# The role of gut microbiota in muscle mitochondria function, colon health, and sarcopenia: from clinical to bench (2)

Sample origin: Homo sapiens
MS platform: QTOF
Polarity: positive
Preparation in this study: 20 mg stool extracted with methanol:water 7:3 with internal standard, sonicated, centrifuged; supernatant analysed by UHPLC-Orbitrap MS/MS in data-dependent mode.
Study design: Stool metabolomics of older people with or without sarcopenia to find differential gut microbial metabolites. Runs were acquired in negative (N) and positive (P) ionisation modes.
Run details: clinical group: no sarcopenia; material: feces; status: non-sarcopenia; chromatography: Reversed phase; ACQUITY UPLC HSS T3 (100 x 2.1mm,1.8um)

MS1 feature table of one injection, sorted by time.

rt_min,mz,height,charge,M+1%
2.20,141.091,3.2e2,-,-
2.20,142.954,2.8e2,-,-
2.22,220.118,1.0e3,-,-
2.22,185.081,8.9e2,-,-
2.22,241.047,8.7e2,-,-
2.22,387.125,7.8e2,-,-
2.22,471.089,7.2e2,-,-
2.22,194.038,6.1e2,-,-
2.22,356.171,5.0e2,-,-
2.22,254.103,4.8e2,-,-
2.22,269.223,3.3e2,-,-
2.22,277.116,1.0e3,-,-
2.22,322.201,6.3e2,-,-
2.22,456.119,5.1e2,-,-
2.23,208.133,5.9e2,-,-
2.23,116.071,3.4e2,-,-
2.24,109.065,4.8e2,-,-
2.24,409.145,4.6e2,-,-
2.24,292.118,4.5e2,-,-
2.25,170.056,8.1e2,-,-
2.25,268.092,7.8e2,-,-
2.25,81.070,6.1e2,-,-
2.25,445.131,5.0e2,-,-
2.25,280.115,4.6e2,-,-
2.25,91.055,4.6e2,-,-
2.25,272.937,2.6e2,-,-
2.26,288.123,9.8e2,-,-
2.26,126.092,7.8e2,-,-
2.26,207.110,6.8e2,-,-
2.26,267.069,6.0e2,-,-
2.26,236.102,5.8e2,-,-
2.26,95.086,5.0e2,-,-
2.26,313.086,4.3e2,-,-
2.26,267.142,4.1e2,-,-
2.26,127.075,3.8e2,-,-
2.26,241.068,3.7e2,-,-
2.26,196.096,3.2e2,-,-
2.27,496.201,7.2e2,-,-
2.27,209.127,5.6e2,-,-
2.27,222.123,3.9e2,-,-
2.27,283.165,7.1e2,-,-
2.27,230.042,7.1e2,-,-
2.27,224.090,3.4e2,-,-
2.27,113.060,3.2e2,-,-
2.27,101.008,2.6e2,-,-
2.28,325.186,2.7e2,-,-
2.29,290.124,1.1e3,-,-
2.29,184.097,9.2e2,-,-
2.29,295.078,8.7e2,-,-
2.29,204.159,6.5e2,-,-
2.29,139.075,4.7e2,-,-
2.29,247.141,4.3e2,-,-
2.29,310.166,3.7e2,-,-
2.29,401.142,2.5e2,-,-
2.30,254.103,8.8e2,-,-
2.30,175.028,8.4e2,-,-
2.30,253.128,7.0e2,-,-
2.30,460.150,4.7e2,-,-
2.30,197.080,4.7e2,-,-
2.30,207.102,4.0e2,-,-
2.30,123.044,4.0e2,-,-
2.30,223.095,3.4e2,-,-
2.30,183.102,3.1e2,-,-
2.30,475.113,3.1e2,-,-
2.30,79.055,3.1e2,-,-
2.31,105.070,1.1e3,-,-
2.31,192.067,6.6e2,-,-
2.31,269.100,6.4e2,-,-
2.31,216.102,5.7e2,-,-
2.31,122.096,5.5e2,-,-
2.31,122.964,5.3e2,-,-
2.31,239.090,3.9e2,-,-
2.31,91.015,3.8e2,-,-
2.31,225.113,3.5e2,-,-
2.32,224.128,7.1e2,-,-
2.32,142.087,3.8e2,-,-
2.32,143.019,2.9e2,-,-
2.32,306.118,3.4e2,-,-
2.32,117.073,3.2e2,-,-
2.33,179.070,4.6e2,-,-
2.33,107.086,3.3e2,-,-
2.34,378.118,8.5e2,-,-
2.34,94.041,7.0e2,-,-
2.34,367.099,3.4e2,-,-
2.34,104.993,3.3e2,-,-
2.34,132.958,3.1e2,-,-
2.34,100.974,2.2e2,-,-
2.35,289.152,6.4e2,-,-
2.35,220.133,5.9e2,-,-
2.36,191.090,1.0e3,-,-
2.36,209.122,5.9e2,-,-
2.36,150.085,5.3e2,-,-
2.36,218.138,4.4e2,-,-
2.37,130.065,7.2e2,-,-
2.37,347.127,5.6e2,-,-
2.38,146.060,5.2e2,-,-
2.39,89.060,6.8e2,-,-
2.39,133.086,6.7e2,-,-
2.39,470.228,5.7e2,-,-
2.39,307.680,3.7e2,-,-
2.40,286.107,1.1e3,-,-
2.40,254.186,7.2e2,-,-
2.40,146.118,7.2e2,-,-
2.40,425.192,5.5e2,-,-
2.40,293.159,4.9e2,-,-
2.40,296.197,3.2e2,-,-
2.40,153.979,2.8e2,-,-
2.41,153.055,3.5e2,-,-
2.41,136.922,3.0e2,-,-
2.42,71.953,3.9e2,-,-
2.42,56.966,3.1e2,-,-
2.42,311.073,3.7e2,-,-
2.43,119.073,4.9e2,-,-
2.43,118.066,4.5e2,-,-
2.43,207.064,3.9e2,-,-
2.43,167.070,3.4e2,-,-
2.44,234.133,6.5e2,-,-
2.44,263.141,3.1e2,-,-
2.44,93.070,2.9e2,-,-
2.45,213.043,4.6e2,-,-
2.45,382.152,4.1e2,-,-
2.45,239.127,4.0e2,-,-
2.46,309.037,8.1e2,-,-
2.46,450.166,7.4e2,-,-
2.46,252.085,6.7e2,-,-
2.46,198.076,5.6e2,-,-
2.46,253.071,4.6e2,-,-
2.46,243.087,3.4e2,-,-
2.46,255.085,2.9e2,-,-
2.47,455.115,9.2e2,-,-
2.47,130.097,4.0e2,-,-
2.47,83.050,3.6e2,-,-
2.47,97.065,3.6e2,-,-
2.47,209.128,3.5e2,-,-
2.47,181.072,5.5e2,-,-
2.47,336.228,5.3e2,-,-
2.47,144.048,4.2e2,-,-
2.47,189.054,4.2e2,-,-
2.47,104.993,3.0e2,-,-
2.48,249.123,5.3e2,-,-
2.49,475.120,1.1e3,-,-
2.49,401.143,9.6e2,-,-
2.49,244.129,4.2e2,-,-
2.49,231.206,4.0e2,-,-
2.50,271.165,6.4e2,-,-
2.50,187.180,4.3e2,-,-
2.50,113.060,4.2e2,-,-
2.50,241.105,3.5e2,-,-
2.50,77.039,3.1e2,-,-
2.50,171.102,3.0e2,-,-
2.50,295.165,2.9e2,-,-
2.51,466.160,8.1e2,-,-
2.51,323.196,4.9e2,-,-
2.51,197.080,4.0e2,-,-
2.51,79.055,3.8e2,-,-
2.52,239.089,4.1e2,-,-
2.52,254.112,3.6e2,-,-
2.52,71.953,3.2e2,-,-
2.52,324.146,3.2e2,-,-
2.52,153.979,2.6e2,-,-
2.54,192.138,4.5e2,-,-
2.54,178.134,3.6e2,-,-
2.54,125.026,3.5e2,-,-
2.55,263.113,7.9e2,-,-
2.55,325.175,5.8e2,-,-
2.55,417.138,5.6e2,-,-
2.56,264.159,1.0e3,-,-
2.57,228.123,6.1e2,-,-
2.57,267.133,5.9e2,-,-
2.57,225.111,3.3e2,-,-
2.57,223.096,3.3e2,-,-
2.57,136.922,2.8e2,-,-
2.57,107.086,4.1e2,-,-
2.57,181.086,3.9e2,-,-
2.57,190.049,3.5e2,-,-
2.58,239.126,3.5e2,-,-
2.59,295.115,2.5e2,-,-
2.60,281.148,4.8e2,-,-
2.61,314.181,9.5e2,-,-
2.61,238.108,7.4e2,-,-
2.61,190.122,6.5e2,-,-
2.61,270.143,5.3e2,-,-
2.61,97.065,4.2e2,-,-
2.61,308.113,4.2e2,-,-
2.61,159.993,2.9e2,-,-
2.62,391.160,4.2e2,-,-
2.62,196.097,3.7e2,-,-
2.63,156.978,3.2e2,-,-
2.63,165.130,3.1e2,-,-
2.64,265.068,9.0e2,-,-
2.64,200.106,4.9e2,-,-
2.64,210.112,4.3e2,-,-
2.65,177.054,8.8e2,-,-
2.65,231.170,5.8e2,-,-
2.65,214.108,3.9e2,-,-
2.66,452.174,5.2e2,-,-
2.66,290.102,4.4e2,-,-
2.66,153.979,2.8e2,-,-
2.67,348.105,5.6e2,-,-
2.67,89.060,5.1e2,-,-
2.67,125.026,4.3e2,-,-
2.67,252.159,4.3e2,-,-
2.67,104.993,3.5e2,-,-
2.68,380.133,4.0e2,-,-
2.68,464.201,3.4e2,-,-
2.69,295.165,8.5e2,-,-
2.70,282.134,4.7e2,-,-
2.71,209.079,5.7e2,-,-
2.71,253.071,5.1e2,-,-
2.71,87.044,4.5e2,-,-
2.71,126.022,3.3e2,-,-
2.71,350.124,2.9e2,-,-
2.71,153.055,2.5e2,-,-
2.71,193.085,5.9e2,-,-
2.71,141.091,5.3e2,-,-
2.71,268.128,4.3e2,-,-
2.71,398.180,3.3e2,-,-
2.72,253.105,8.2e2,-,-
2.72,286.248,4.6e2,-,-
2.72,107.049,3.7e2,-,-
2.72,395.218,3.0e2,-,-
2.73,401.119,3.3e2,-,-
2.74,257.186,3.9e2,-,-
2.75,300.095,8.2e2,-,-
2.75,278.113,5.4e2,-,-
2.75,244.133,5.2e2,-,-
2.75,155.107,4.0e2,-,-
2.75,409.110,3.0e2,-,-
2.76,180.065,8.3e2,-,-
2.76,91.015,2.4e2,-,-
2.76,180.101,1.1e3,-,-
2.76,188.073,5.2e2,-,-
2.76,288.085,4.8e2,-,-
2.76,255.122,4.7e2,-,-
2.76,83.050,3.3e2,-,-
2.77,137.060,1.1e3,-,-
2.77,290.100,9.0e2,-,-
2.77,95.049,8.4e2,-,-
2.77,331.128,4.3e2,-,-
2.77,77.039,4.1e2,-,-
2.77,315.134,3.7e2,-,-
2.78,277.986,6.9e2,-,-
2.78,213.112,6.8e2,-,-
2.78,86.061,6.0e2,-,-
2.78,171.102,4.5e2,-,-
2.78,120.048,3.6e2,-,-
2.78,367.150,3.5e2,-,-
2.79,165.055,1.0e3,-,-
2.79,211.095,9.0e2,-,-
2.79,221.012,6.5e2,-,-
2.79,123.044,5.6e2,-,-
2.79,81.034,5.4e2,-,-
2.79,289.119,5.3e2,-,-
2.79,183.065,4.8e2,-,-
2.79,269.136,3.2e2,-,-
2.79,449.192,3.1e2,-,-
2.79,197.080,2.9e2,-,-
2.79,239.089,2.7e2,-,-
2.80,169.086,8.1e2,-,-
2.80,197.117,6.3e2,-,-
2.80,174.112,3.8e2,-,-
2.80,85.065,3.7e2,-,-
2.80,241.104,3.1e2,-,-
2.81,335.171,1.1e3,-,-
2.81,594.251,3.3e2,-,-
2.82,252.123,9.5e2,-,-
2.82,156.102,5.5e2,-,-
2.82,146.060,5.1e2,-,-
2.82,295.115,4.0e2,-,-
2.82,221.069,4.0e2,-,-
2.82,283.115,2.9e2,-,-
2.83,434.165,7.4e2,-,-
2.83,310.146,5.2e2,-,-
2.83,214.108,4.4e2,-,-
2.83,237.110,4.3e2,-,-
2.84,439.118,9.1e2,-,-
2.84,159.992,3.5e2,-,-
2.84,112.953,2.7e2,-,-
2.86,295.165,1.1e3,-,-
2.86,363.162,1.0e3,-,-
2.86,358.207,7.0e2,-,-
2.86,302.207,4.3e2,-,-
2.86,239.089,2.7e2,-,-
2.87,94.041,3.0e2,-,-
2.88,281.100,5.6e2,-,-
2.88,167.070,4.4e2,-,-
2.88,272.937,3.0e2,-,-
2.89,191.023,3.2e2,-,-
2.89,165.054,2.4e2,-,-
2.91,240.123,8.9e2,-,-
2.91,291.173,6.6e2,-,-
2.91,70.065,3.5e2,-,-
2.92,166.087,5.2e2,-,-
2.92,184.098,5.2e2,-,-
2.92,104.993,3.1e2,-,-
2.93,144.081,6.5e2,-,-
2.93,217.097,6.1e2,-,-
2.94,272.937,3.0e2,-,-
2.95,541.338,1.0e3,-,-
2.95,229.180,7.4e2,-,-
2.95,211.169,6.7e2,-,-
2.95,238.118,4.3e2,-,-
2.95,139.075,4.1e2,-,-
2.95,155.107,3.4e2,-,-
2.95,470.227,3.3e2,-,-
2.95,179.071,2.9e2,-,-
2.96,243.120,5.3e2,-,-
2.96,85.065,4.0e2,-,-
2.96,263.138,3.6e2,-,-
2.96,159.992,2.8e2,-,-
2.96,239.128,4.2e2,-,-
2.96,296.159,3.3e2,-,-
2.97,185.116,3.6e2,-,-
2.97,225.074,3.5e2,-,-
2.98,273.191,4.9e2,-,-
2.98,141.055,3.9e2,-,-
2.99,86.097,5.1e2,-,-
2.99,77.039,2.8e2,-,-
3.00,267.169,6.2e2,-,-
3.00,189.053,4.5e2,-,-
3.00,107.086,4.0e2,-,-
3.01,149.060,8.2e2,-,-
3.01,235.095,5.1e2,-,-
3.01,111.081,3.8e2,-,-
3.01,409.110,9.3e2,-,-
3.01,254.138,3.8e2,-,-
3.01,83.050,2.7e2,-,-
3.02,135.081,3.7e2,-,-
3.03,191.143,4.9e2,-,-
3.03,191.107,4.8e2,-,-
3.03,227.165,4.4e2,-,-
3.03,94.041,3.6e2,-,-
3.03,269.099,2.9e2,-,-
3.04,223.044,1.1e3,-,-
3.04,95.086,1.0e3,-,-
3.04,195.101,6.5e2,-,-
3.04,264.071,4.2e2,-,-
3.05,113.986,5.0e2,-,-
3.06,402.233,5.2e2,-,-
3.06,105.070,3.7e2,-,-
3.06,204.138,6.5e2,-,-
3.06,407.189,5.0e2,-,-
3.06,72.081,4.2e2,-,-
3.06,71.049,3.4e2,-,-
3.07,214.086,5.8e2,-,-
3.07,258.145,5.5e2,-,-
3.07,283.112,4.4e2,-,-
3.08,194.154,1.0e3,-,-
3.08,243.018,5.4e2,-,-
3.08,239.089,3.5e2,-,-
3.09,168.033,8.7e2,-,-
3.09,201.993,5.8e2,-,-
3.09,284.996,4.3e2,-,-
3.09,309.131,4.0e2,-,-
3.09,209.010,3.2e2,-,-
3.09,496.321,2.8e2,-,-
3.10,99.044,8.0e2,-,-
3.10,187.028,6.3e2,-,-
3.10,279.169,5.4e2,-,-
3.10,553.151,5.2e2,-,-
3.10,163.075,3.4e2,-,-
3.10,70.065,2.6e2,-,-
3.11,423.126,1.1e3,-,-
3.11,295.079,1.1e3,-,-
3.11,439.099,4.1e2,-,-
3.11,203.155,3.1e2,-,-
3.11,307.116,2.7e2,-,-
3.11,253.143,4.8e2,-,-
3.12,265.105,8.0e2,-,-
3.12,159.992,3.2e2,-,-
3.12,139.075,2.7e2,-,-
3.12,264.159,2.6e2,-,-
3.13,223.094,6.8e2,-,-
3.13,135.080,3.1e2,-,-
3.13,145.007,2.6e2,-,-
3.14,209.117,9.1e2,-,-
3.14,365.174,7.2e2,-,-
3.14,71.952,2.8e2,-,-
3.14,295.154,2.6e2,-,-
3.15,235.111,1.0e3,-,-
3.15,207.101,9.9e2,-,-
3.15,125.096,3.5e2,-,-
3.15,113.964,3.1e2,-,-
3.16,267.120,8.5e2,-,-
3.16,127.075,4.4e2,-,-
3.16,251.089,3.2e2,-,-
3.16,181.086,3.1e2,-,-
3.16,364.139,5.4e2,-,-
3.16,93.070,4.7e2,-,-
3.16,311.146,4.5e2,-,-
3.16,215.126,4.2e2,-,-
3.17,286.248,7.0e2,-,-
3.17,244.097,4.7e2,-,-
3.17,325.163,2.9e2,-,-
3.17,191.023,2.5e2,-,-
3.18,521.198,1.1e3,-,-
3.18,113.060,6.2e2,-,-
3.19,266.175,6.2e2,-,-
3.19,302.151,5.0e2,-,-
3.19,149.096,4.3e2,-,-
